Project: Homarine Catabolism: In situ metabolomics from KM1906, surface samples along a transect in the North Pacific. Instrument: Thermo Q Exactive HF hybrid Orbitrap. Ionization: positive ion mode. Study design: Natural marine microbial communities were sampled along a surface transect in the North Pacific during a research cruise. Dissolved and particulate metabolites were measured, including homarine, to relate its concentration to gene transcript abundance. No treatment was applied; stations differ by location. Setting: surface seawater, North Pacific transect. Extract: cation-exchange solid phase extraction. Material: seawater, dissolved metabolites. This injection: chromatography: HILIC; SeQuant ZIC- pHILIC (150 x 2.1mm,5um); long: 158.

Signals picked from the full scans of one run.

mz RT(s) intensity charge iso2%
230.098 485 2.3e4 - -
216.097 486 2.8e4 - -
280.900 486 2.4e4 - -
141.066 487 2.5e4 - -
159.077 487 2.2e4 - -
188.032 487 1.9e4 - -
388.212 487 1.5e4 - -
142.080 488 3.4e4 - -
141.984 488 1.9e4 - -
98.091 488 1.8e4 - -
126.092 488 1.6e4 - -
116.053 488 1.6e4 - -
105.034 488 1.6e4 - -
142.086 488 1.5e4 - -
239.065 490 1.7e4 - -
183.149 491 1.7e4 - -
477.869 492 1.6e4 - -
438.830 493 2.0e4 - -
154.086 493 1.8e4 - -
202.108 493 1.6e4 - -
227.201 494 1.7e4 - -
212.165 494 1.5e4 - -
180.982 494 1.4e4 - -
86.036 495 2.0e4 - -
324.217 495 1.7e4 - -
425.267 495 1.6e4 - -
249.185 495 1.5e4 - -
315.921 496 1.7e4 - -
222.950 496 1.5e4 - -
132.121 496 1.4e4 - -
335.979 497 4.9e4 - -
116.127 497 2.2e4 - -
117.066 497 2.1e4 - -
213.094 497 1.9e4 - -
196.081 497 1.8e4 - -
186.113 497 1.8e4 - -
198.113 497 1.4e4 - -
289.249 498 1.7e4 - -
249.962 498 1.4e4 - -
185.092 499 2.8e4 - -
166.975 499 2.6e4 - -
107.050 499 1.9e4 - -
82.066 499 1.6e4 - -
242.223 499 1.6e4 - -
163.050 500 6.4e4 - -
157.170 501 1.8e4 - -
209.013 501 1.6e4 - -
157.029 501 1.5e4 - -
130.065 501 1.5e4 - -
154.051 502 3.9e4 - -
142.080 502 2.9e4 - -
128.144 502 1.9e4 - -
156.038 502 1.9e4 - -
252.145 502 1.5e4 - -
390.964 503 1.8e4 - -
188.128 503 1.8e4 - -
222.113 503 1.6e4 - -
316.285 503 1.5e4 - -
152.057 504 6.0e4 - -
168.066 504 2.0e4 - -
140.144 504 2.0e4 - -
193.010 505 4.1e4 - -
138.028 505 3.4e4 - -
199.018 505 2.7e4 - -
97.065 505 2.2e4 - -
397.916 505 2.1e4 - -
239.129 505 1.5e4 - -
170.118 505 1.4e4 - -
212.074 506 3.9e4 - -
156.051 506 3.0e4 - -
402.885 506 2.2e4 - -
249.185 506 1.7e4 - -
284.295 506 1.7e4 - -
111.081 506 1.7e4 - -
103.132 506 1.4e4 - -
258.118 507 3.0e4 - -
128.107 507 1.8e4 - -
179.064 507 1.5e4 - -
154.057 508 6.5e4 - -
218.063 508 4.3e4 - -
227.575 508 1.8e4 - -
216.107 508 1.7e4 - -
170.129 508 1.6e4 - -
226.211 508 1.5e4 - -
174.039 508 1.4e4 - -
147.973 509 2.2e4 - -
185.076 509 1.9e4 - -
113.033 509 1.7e4 - -
228.144 509 1.7e4 - -
337.330 509 1.6e4 - -
243.958 509 1.6e4 - -
137.082 510 1.6e4 - -
313.176 510 1.6e4 - -
167.922 510 3.6e4 - -
276.128 510 1.8e4 - -
213.094 510 1.8e4 - -
165.924 511 3.8e4 - -
149.971 511 2.2e4 - -
102.067 511 1.7e4 - -
207.049 512 5.4e4 - -
